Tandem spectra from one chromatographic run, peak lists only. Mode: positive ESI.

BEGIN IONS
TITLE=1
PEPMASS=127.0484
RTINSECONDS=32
84.938 5
86.956 5
102.970 3
109.026 3
116.974 7
127.049 100
END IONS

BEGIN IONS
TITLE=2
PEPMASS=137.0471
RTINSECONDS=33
91.054 6
103.058 8
109.067 6
110.033 7
113.036 19
119.037 6
121.064 100
131.024 6
137.046 83
END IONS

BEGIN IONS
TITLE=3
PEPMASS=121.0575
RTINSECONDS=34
78.988 39
93.072 93
95.048 100
103.051 81
END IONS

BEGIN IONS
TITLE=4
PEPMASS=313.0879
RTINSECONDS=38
136.078 7
169.985 9
174.079 6
179.123 7
182.080 7
189.011 7
200.012 8
207.053 13
208.954 6
209.038 8
226.984 8
248.129 8
255.002 7
281.067 7
288.115 8
291.075 7
311.070 6
313.091 100
END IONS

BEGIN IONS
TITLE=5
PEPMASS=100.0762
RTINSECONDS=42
84.081 6
100.077 100
END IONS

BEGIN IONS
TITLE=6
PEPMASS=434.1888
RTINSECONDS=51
176.992 8
183.044 9
201.070 10
206.118 9
237.057 10
245.042 10
262.135 8
272.145 9
284.071 9
309.033 9
366.022 8
368.115 14
378.157 9
393.202 8
416.182 8
427.822 11
432.028 10
434.191 100
END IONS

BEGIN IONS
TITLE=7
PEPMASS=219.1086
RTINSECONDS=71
95.050 9
116.030 19
148.094 18
154.932 11
194.944 30
202.108 31
217.108 100
219.110 41
END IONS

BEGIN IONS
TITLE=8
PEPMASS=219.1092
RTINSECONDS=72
119.016 19
128.007 21
141.003 12
178.093 13
184.099 20
190.955 19
191.023 16
195.980 22
202.104 48
209.009 15
217.103 100
219.113 59
END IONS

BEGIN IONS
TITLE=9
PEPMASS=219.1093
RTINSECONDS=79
117.053 8
131.070 8
172.129 8
173.126 5
195.082 9
217.106 100
219.108 44
END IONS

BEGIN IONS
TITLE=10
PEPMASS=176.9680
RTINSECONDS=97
86.095 63
91.055 53
97.010 57
119.049 45
130.933 63
134.889 63
157.055 100
158.961 96
166.982 51
167.017 37
176.970 45
END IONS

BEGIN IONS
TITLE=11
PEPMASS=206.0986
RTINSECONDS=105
115.053 5
118.064 9
144.078 10
146.059 38
153.962 4
160.082 6
163.031 5
188.037 8
188.069 100
189.072 31
END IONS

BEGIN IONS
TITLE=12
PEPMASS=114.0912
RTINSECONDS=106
90.948 7
114.092 100
END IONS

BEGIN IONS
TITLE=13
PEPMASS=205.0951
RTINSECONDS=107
115.056 3
132.086 4
142.065 3
142.967 4
144.082 11
146.059 42
160.092 3
175.069 5
188.010 3
188.071 100
189.054 4
189.075 5
205.098 17
END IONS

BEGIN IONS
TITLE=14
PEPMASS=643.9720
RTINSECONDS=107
138.055 84
308.103 100
325.211 59
391.783 86
511.943 65
515.929 49
521.145 57
521.869 51
523.114 78
543.537 84
545.053 78
550.877 54
556.036 57
583.639 57
590.769 81
618.137 51
637.963 81
641.498 59
END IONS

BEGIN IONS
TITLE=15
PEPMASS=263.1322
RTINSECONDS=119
87.096 8
132.100 7
139.024 15
174.060 10
193.089 8
199.111 7
205.942 11
211.035 9
213.044 9
241.046 7
245.031 8
261.132 100
263.134 20
END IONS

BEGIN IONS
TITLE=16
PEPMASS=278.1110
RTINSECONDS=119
84.044 29
87.107 25
114.066 25
122.022 24
134.074 45
167.051 35
177.023 28
186.099 46
210.935 25
213.924 23
214.000 24
235.983 30
237.135 25
242.998 35
250.089 25
259.115 63
275.104 33
276.114 100
END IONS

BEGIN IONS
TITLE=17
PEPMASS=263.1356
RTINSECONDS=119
257.031 4
261.130 100
263.135 20
END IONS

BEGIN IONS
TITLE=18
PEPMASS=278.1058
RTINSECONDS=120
120.081 9
135.019 16
145.003 14
151.088 12
156.077 8
162.092 8
163.028 9
167.067 17
187.063 9
190.079 8
207.058 11
211.089 10
218.107 14
222.940 8
255.958 9
259.130 10
275.101 10
276.110 100
END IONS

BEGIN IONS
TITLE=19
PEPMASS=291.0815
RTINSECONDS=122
137.059 6
145.014 6
148.037 8
175.144 9
177.045 10
200.072 7
211.028 6
221.070 15
224.076 6
230.060 6
235.023 9
235.240 6
247.085 11
253.053 9
262.046 6
265.102 9
289.088 100
291.086 25
END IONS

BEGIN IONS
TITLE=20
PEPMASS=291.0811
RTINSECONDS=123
146.046 7
159.030 8
163.029 10
163.076 8
164.093 7
177.045 19
184.132 7
188.076 7
192.109 7
203.055 7
207.056 9
225.004 10
231.087 12
241.053 10
267.013 7
271.082 7
289.090 100
291.084 45
END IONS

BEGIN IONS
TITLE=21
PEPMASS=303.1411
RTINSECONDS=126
77.039 76
82.067 56
99.044 66
107.051 80
118.064 56
142.980 66
162.804 66
167.113 59
182.111 76
182.992 63
185.988 71
203.088 78
229.099 76
259.126 56
282.921 80
283.167 100
301.134 80
301.158 88
END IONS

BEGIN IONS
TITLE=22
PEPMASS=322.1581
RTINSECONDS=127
128.071 4
140.071 3
141.078 4
176.109 4
178.975 4
182.211 3
185.883 4
187.025 4
208.105 3
220.023 5
229.050 3
247.146 3
256.909 4
302.263 5
303.141 100
304.141 11
320.144 4
322.155 24
END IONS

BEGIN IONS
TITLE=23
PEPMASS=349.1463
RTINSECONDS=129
75.042 11
89.059 9
95.085 8
100.969 9
179.117 6
191.122 8
199.064 7
216.119 9
218.106 10
221.023 7
243.178 9
246.022 7
272.069 6
275.109 10
305.117 10
328.999 9
347.139 11
349.148 100
END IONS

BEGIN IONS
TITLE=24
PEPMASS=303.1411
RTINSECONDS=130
118.919 7
126.016 5
154.053 6
166.082 5
168.069 6
177.073 7
188.013 5
199.869 6
202.089 5
203.045 5
228.047 8
254.123 7
259.118 5
273.104 7
275.114 5
301.081 5
301.116 7
303.140 100
END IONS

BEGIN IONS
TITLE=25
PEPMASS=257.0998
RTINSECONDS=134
138.053 5
140.067 3
168.963 5
184.979 5
192.097 4
250.935 5
252.961 9
254.801 3
257.098 100
END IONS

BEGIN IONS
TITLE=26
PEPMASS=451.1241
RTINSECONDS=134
98.974 6
141.060 6
173.077 6
201.098 6
205.046 6
207.048 6
215.092 6
251.116 5
283.115 5
344.998 6
355.077 5
357.215 6
363.068 5
404.081 6
414.198 6
449.081 7
449.145 6
451.120 100
END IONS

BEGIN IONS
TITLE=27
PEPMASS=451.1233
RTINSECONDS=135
134.088 7
139.051 12
161.095 10
166.016 7
195.071 9
208.828 8
217.129 8
234.085 9
267.122 7
333.076 9
341.244 7
347.176 8
371.177 10
409.196 10
413.193 7
448.709 16
449.149 12
451.120 100
END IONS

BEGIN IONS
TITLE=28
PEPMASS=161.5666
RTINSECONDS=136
100.029 10
100.990 13
112.989 9
113.036 22
119.001 14
126.045 45
127.027 11
127.042 11
127.891 6
137.014 10
137.936 12
139.053 100
139.981 10
141.958 11
143.000 6
145.016 12
148.063 20
157.015 8
END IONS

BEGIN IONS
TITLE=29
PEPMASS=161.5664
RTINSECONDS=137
75.054 24
100.989 18
113.037 13
117.041 20
119.004 15
122.047 19
126.045 75
135.053 33
138.984 13
139.052 100
145.019 35
148.059 44
149.056 11
150.056 15
152.054 16
END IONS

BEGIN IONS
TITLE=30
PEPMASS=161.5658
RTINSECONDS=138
89.058 12
100.992 11
104.030 12
126.042 100
139.050 46
141.050 12
145.011 18
147.050 12
148.058 25
155.011 13
END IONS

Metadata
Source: Homo sapiens
Instrument: maXis impact HD
Sample: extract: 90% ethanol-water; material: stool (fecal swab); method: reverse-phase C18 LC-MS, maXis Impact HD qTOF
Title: American Gut Phase 1 - Metabolomics
Keywords: human, stool, fecal, metabolome
